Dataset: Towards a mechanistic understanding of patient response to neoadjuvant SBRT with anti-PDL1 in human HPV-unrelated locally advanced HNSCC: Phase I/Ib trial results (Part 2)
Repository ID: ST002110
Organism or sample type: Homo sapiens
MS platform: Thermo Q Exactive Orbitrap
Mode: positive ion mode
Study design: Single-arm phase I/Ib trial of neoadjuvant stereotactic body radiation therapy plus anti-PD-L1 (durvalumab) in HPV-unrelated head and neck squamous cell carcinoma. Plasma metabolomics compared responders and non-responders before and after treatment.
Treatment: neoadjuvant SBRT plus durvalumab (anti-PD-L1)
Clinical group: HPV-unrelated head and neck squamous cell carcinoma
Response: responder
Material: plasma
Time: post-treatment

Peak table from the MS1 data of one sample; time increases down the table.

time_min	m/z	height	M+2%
1.44	156.966	4.2e4	-
1.44	151.937	3.8e4	-
1.44	214.939	3.6e4	-
1.44	132.048	3.6e4	-
1.44	192.968	3.6e4	-
1.44	127.075	5.0e4	-
1.45	172.018	5.8e4	-
1.46	159.969	3.3e5	-
1.46	152.939	2.4e5	-
1.46	151.035	1.8e5	-
1.46	199.001	1.3e5	-
1.46	311.895	6.5e4	-
1.46	132.035	6.3e4	-
1.46	117.980	6.1e4	-
1.46	153.936	5.9e4	-
1.46	138.986	5.6e4	-
1.46	201.972	5.2e4	-
1.46	141.102	4.8e4	-
1.46	189.959	4.7e4	-
1.46	136.925	4.7e4	-
1.46	197.001	4.4e4	-
1.46	195.138	4.1e4	-
1.46	326.880	3.6e4	-
1.46	187.981	3.6e4	-
1.46	234.956	3.5e4	-
1.46	173.117	3.4e4	-
1.47	100.967	2.4e5	-
1.47	134.928	1.4e5	-
1.47	180.159	1.4e5	-
1.47	118.978	9.1e4	-
1.47	323.885	8.1e4	-
1.47	292.887	8.1e4	-
1.47	97.514	8.0e4	-
1.47	148.097	6.9e4	-
1.47	212.944	5.1e4	-
1.47	127.123	5.1e4	-
1.47	160.133	4.9e4	-
1.47	170.949	4.0e4	-
1.47	139.087	3.5e4	-
1.47	139.112	3.4e4	-
1.47	345.017	3.2e4	-
1.47	156.102	2.8e4	-
1.47	143.959	3.8e5	-
1.47	162.149	7.4e4	-
1.47	120.102	5.5e4	-
1.48	121.084	1.3e5	-
1.48	303.921	5.4e4	-
1.48	176.983	4.2e4	-
1.48	118.065	3.8e4	-
1.48	159.113	3.7e4	-
1.48	321.884	3.4e4	-
1.48	358.996	3.1e4	-
1.48	181.122	2.9e4	-
1.48	149.940	1.1e5	-
1.48	127.075	7.0e4	-
1.48	135.926	4.9e4	-
1.48	192.065	4.4e4	-
1.48	195.962	3.7e4	-
1.48	124.039	3.4e4	-
1.48	94.065	3.0e4	-
1.48	403.968	2.7e4	-
1.49	104.107	3.0e5	-
1.49	131.974	2.6e5	-
1.49	151.941	1.8e5	-
1.49	178.949	1.6e5	-
1.49	236.074	1.2e5	-
1.49	100.957	1.2e5	-
1.49	103.095	8.6e4	-
1.49	154.936	7.2e4	-
1.49	290.887	6.6e4	-
1.49	155.993	5.1e4	-
1.49	293.910	4.9e4	-
1.49	204.989	4.8e4	-
1.49	139.963	4.7e4	-
1.49	125.060	3.4e4	-
1.49	137.079	3.4e4	-
1.49	155.933	3.0e4	-
1.49	101.011	5.1e4	-
1.49	353.010	3.6e4	-
1.49	146.081	3.2e4	-
1.49	192.967	3.0e4	-
1.49	391.986	2.9e4	-
1.50	99.014	6.7e4	-
1.50	83.085	3.4e4	-
1.51	209.092	1.7e5	-
1.51	117.102	7.9e4	-
1.51	92.071	4.2e4	-
1.51	193.989	3.5e4	-
1.51	69.994	3.1e4	-
1.52	103.054	4.2e4	-
1.52	269.009	3.6e4	-
1.53	227.200	3.7e4	-
1.53	169.997	2.7e4	-
1.53	99.092	2.7e4	-
1.54	185.154	3.1e4	-
1.54	131.049	3.1e4	-
1.54	143.931	4.3e4	-
1.54	294.882	3.9e4	-
1.54	266.086	3.8e4	-
1.54	181.122	3.2e4	-
1.54	127.087	3.0e4	-
1.54	198.978	2.8e4	-
1.54	291.889	2.8e4	-
1.54	236.947	2.5e4	-
1.55	86.096	2.9e5	-
1.55	114.971	3.1e4	-
1.55	122.096	2.7e4	-
1.57	99.014	5.6e4	-
1.57	194.975	3.7e4	-
1.57	123.117	2.8e4	-
1.57	153.938	3.4e4	-
1.58	291.951	2.5e4	-
1.58	229.055	4.2e4	-
1.58	173.983	4.0e4	-
1.58	237.020	3.2e4	-
1.58	172.152	3.2e4	-
1.59	182.029	1.9e5	-
1.59	112.520	1.5e5	-
1.59	155.993	5.4e4	-
1.59	220.051	4.5e4	-
1.59	445.968	3.5e4	-
1.59	144.989	3.3e4	-
1.59	298.895	3.1e4	-
1.59	172.985	3.0e4	-
1.60	224.076	2.2e5	-
1.60	252.071	1.9e5	-
1.60	77.999	3.1e4	-
1.60	242.982	1.1e5	-
1.60	155.974	8.1e4	-
1.60	133.530	3.6e4	-
1.60	125.060	3.6e4	-
1.60	315.929	3.2e4	-
1.60	166.004	3.1e4	-
1.60	169.997	2.7e4	-
1.61	177.952	3.8e5	-
1.61	145.954	1.6e5	-
1.61	150.027	1.0e5	-
1.61	144.138	1.0e5	-
1.61	101.011	6.3e4	-
1.61	168.123	4.3e4	-
1.61	163.970	4.1e4	-
1.61	187.931	3.9e4	-
1.61	146.081	3.9e4	-
1.61	326.880	3.9e4	-
1.61	138.055	3.8e4	-
1.61	128.071	3.7e4	-
1.61	99.080	3.6e4	-
1.61	162.112	3.6e4	-
1.61	85.028	3.1e4	-
1.61	98.096	3.1e4	-
1.61	210.009	3.0e4	-
1.61	316.927	3.0e4	-
1.61	156.102	2.9e4	-
1.61	307.914	2.7e4	-
1.61	210.024	8.3e4	-
1.61	305.919	5.9e4	-
1.61	160.986	5.0e4	-
1.61	114.965	3.0e4	-
1.62	195.962	4.7e4	-
1.62	170.949	4.1e4	-
1.62	337.061	3.3e4	-
1.62	279.895	4.0e4	-
1.63	101.060	7.5e4	-
1.64	155.993	5.2e4	-
1.64	172.152	2.7e4	-
1.64	224.128	7.5e4	-
1.64	215.010	3.5e4	-
1.64	114.965	2.9e4	-
1.65	325.881	4.9e4	-
1.65	181.122	4.3e4	-
1.65	130.123	3.7e4	-
1.65	291.951	3.4e4	-
1.65	352.017	3.3e4	-
1.65	123.117	3.0e4	-
1.65	236.947	2.9e4	-
1.65	201.972	4.6e4	-
1.65	72.044	4.4e4	-
1.65	159.102	3.6e4	-
1.65	132.048	3.3e4	-
1.66	101.096	3.6e4	-
1.66	353.010	3.0e4	-
1.66	81.520	2.9e4	-
1.68	235.169	3.4e4	-
1.68	126.055	3.3e4	-
1.68	112.076	3.0e4	-
1.69	199.988	3.7e5	-
1.69	171.993	2.9e5	-
1.69	107.070	2.7e5	-
1.69	186.956	2.0e5	-
1.69	88.112	1.5e5	-
1.69	103.050	1.3e5	-
1.69	125.071	1.1e5	-
1.69	227.982	8.5e4	-
1.69	196.993	7.7e4	-
1.69	307.889	6.0e4	-
1.69	202.996	5.1e4	-
1.69	234.956	4.0e4	-
1.69	289.980	3.5e4	-
1.69	173.117	3.3e4	-
1.69	94.065	3.2e4	-
1.69	132.957	2.4e5	-
1.69	129.102	1.3e5	-
1.69	176.972	1.2e5	-
1.69	127.075	7.3e4	-
1.69	111.055	5.6e4	-
1.69	306.891	5.0e4	-
1.69	310.898	4.8e4	-
1.69	290.978	4.1e4	-
1.69	116.143	3.9e4	-
1.69	97.040	3.6e4	-
1.69	187.981	3.5e4	-
1.69	110.060	3.1e4	-
1.69	187.096	3.1e4	-
1.70	151.097	1.8e5	-
1.70	208.133	8.3e4	-
1.70	166.097	5.5e4	-
1.70	69.994	4.0e4	-
1.70	192.967	3.3e4	-
1.71	110.522	1.1e5	-
1.71	96.515	4.5e4	-
1.71	213.098	1.2e5	-
1.71	79.498	1.0e5	-
1.72	191.978	4.0e5	-
1.72	148.953	3.6e5	-
1.72	195.123	3.3e5	-
1.72	147.977	1.8e5	-
1.72	150.951	1.4e5	-
1.72	192.138	1.2e5	-
1.72	166.964	1.1e5	-
1.72	224.987	7.7e4	-
1.72	128.951	3.2e5	-
1.72	349.007	2.4e5	-
1.72	125.107	2.1e5	-
1.72	125.972	2.0e5	-
1.72	98.014	1.6e5	-
1.72	165.983	1.5e5	-
1.72	170.045	1.3e5	-
1.72	175.511	1.2e5	-
1.72	356.009	1.2e5	-
1.72	143.118	1.2e5	-
1.72	324.217	1.1e5	-
1.72	331.914	9.7e4	-
1.72	166.991	9.5e4	-
1.72	301.140	8.3e4	-
1.72	201.976	8.1e4	-
1.72	121.028	7.6e4	-
1.72	389.988	6.9e4	-
1.72	155.070	6.5e4	-
1.72	293.884	5.9e4	-
1.72	285.908	4.7e4	-
1.72	391.986	4.0e4	-
1.73	171.149	3.7e5	-
1.73	297.991	2.9e5	-
1.73	143.073	2.7e5	-
1.73	137.987	2.6e5	-
1.73	219.042	2.2e5	-
1.73	296.993	2.2e5	-
1.73	170.117	2.0e5	-
1.73	111.984	1.6e5	-
1.73	117.057	1.5e5	-
1.73	310.021	9.8e4	-
1.73	99.014	8.9e4	-
1.73	137.096	8.7e4	-
1.73	125.529	7.8e4	-
1.73	127.968	7.4e4	-
1.73	213.123	6.5e4	-
1.73	156.981	6.0e4	-
1.73	163.075	5.2e4	-
1.73	119.014	5.2e4	-
1.73	326.936	4.8e4	-
1.73	148.112	4.4e4	-
1.73	195.113	3.4e5	-
1.73	300.201	3.0e5	-
1.73	178.991	2.6e5	-
1.73	201.008	2.6e5	-
1.73	158.084	2.2e5	-
1.73	150.996	2.1e5	-
1.73	89.060	1.5e5	-
1.73	169.977	1.5e5	-
1.73	182.069	1.4e5	-
1.73	283.174	1.4e5	-
1.73	136.112	9.7e4	-
1.73	325.021	8.6e4	-
1.73	112.967	7.9e4	-
1.73	155.107	7.5e4	-
1.73	151.112	7.5e4	-
1.73	127.075	7.2e4	-
1.73	81.070	7.2e4	-
1.73	200.996	7.1e4	-
1.73	157.086	6.9e4	-
1.73	166.999	6.9e4	-
1.73	281.113	6.8e4	-
1.73	120.025	6.5e4	-
1.73	335.908	6.0e4	-
1.73	166.004	5.6e4	-
1.73	194.096	5.6e4	-
1.73	229.011	5.2e4	-
1.73	117.091	5.1e4	-
1.73	133.101	5.0e4	-
1.73	354.285	4.3e4	-
1.73	167.070	3.9e4	-
1.74	197.128	3.3e5	-
1.74	98.961	2.8e5	-
1.74	334.911	2.6e5	-
1.74	333.913	1.6e5	-
1.74	69.045	1.4e5	-
1.74	324.883	1.1e5	-
1.74	202.973	7.5e4	-
1.74	330.915	7.1e4	-
1.74	332.916	7.0e4	-
1.74	234.133	6.5e4	-
1.74	97.969	5.5e4	-
1.74	151.075	5.1e4	-
1.74	118.527	4.7e4	-
1.74	227.175	3.3e5	-
1.74	388.253	2.9e5	-
1.74	211.057	2.7e5	-
1.74	397.071	7.8e4	-
1.75	174.112	3.9e5	-
1.75	112.519	3.5e5	-
1.75	432.279	2.5e5	-
1.75	242.034	2.0e5	-
1.75	167.107	1.5e5	-
1.75	143.107	1.4e5	-
1.75	139.075	1.4e5	-
1.75	128.107	1.4e5	-
1.75	203.994	1.4e5	-
1.75	183.989	8.0e4	-
1.75	169.086	5.9e4	-
1.75	182.018	5.4e4	-
1.76	153.127	1.6e5	-
1.76	301.118	1.0e5	-
1.76	190.050	9.1e4	-
1.76	202.143	9.0e4	-
1.76	184.018	8.1e4	-
1.76	241.203	3.2e5	-
1.76	737.507	2.1e5	-
1.76	176.143	1.2e5	-
1.77	304.211	4.1e5	-
1.77	130.050	3.0e5	-
1.77	283.007	2.6e5	-
1.77	453.343	2.5e5	-
1.77	759.804	1.5e5	-
1.77	85.078	1.5e5	-
1.77	906.731	1.3e5	-
1.78	171.138	3.3e5	-
1.78	152.107	2.3e5	-
1.78	95.085	2.1e5	-
1.78	141.091	1.9e5	-
1.78	189.148	1.5e5	-
1.78	966.331	2.2e5	-
1.78	107.085	1.2e5	-
1.79	851.839	2.6e5	-
1.79	185.165	2.2e5	-
1.79	966.275	3.5e5	-
1.79	966.441	3.5e5	-
1.79	966.386	2.3e5	-
1.79	213.141	1.6e5	-
1.79	79.498	6.0e4	-
1.80	959.438	1.6e5	-
1.80	171.034	1.3e5	-
1.80	152.071	1.1e5	-
1.80	155.993	1.0e5	-
1.80	103.050	1.0e5	-
1.80	936.821	9.9e4	-
1.80	183.101	9.7e4	-
1.80	90.055	9.1e4	-
1.80	85.065	5.7e4	-
1.81	211.144	3.7e5	-
1.81	110.522	3.6e5	-
1.81	257.167	2.4e5	-
1.81	132.032	2.4e5	-
1.81	138.995	2.4e5	-
1.81	158.991	1.9e5	-
1.81	152.995	1.8e5	-
1.81	221.126	1.6e5	-
1.81	169.122	1.3e5	-
1.81	122.547	1.1e5	-
1.81	330.227	8.5e4	-
1.81	100.957	8.4e4	-
1.81	149.117	8.2e4	-
1.81	169.086	7.7e4	-
1.81	83.085	6.9e4	-
1.81	300.216	3.7e5	-
1.81	184.133	2.0e5	-
1.81	311.232	1.9e5	-
1.81	112.518	1.5e5	-
1.81	93.037	1.3e5	-
1.81	123.080	8.2e4	-
1.81	337.014	7.6e4	-
1.81	111.039	7.4e4	-
1.81	159.989	6.7e4	-
1.82	332.243	3.5e5	-
1.82	223.154	1.5e5	-
1.82	494.358	1.4e5	-
1.82	364.196	1.0e5	-
1.82	199.999	7.7e4	-
1.82	332.916	7.6e4	-
1.82	168.138	5.9e4	-
1.82	326.937	5.2e4	-
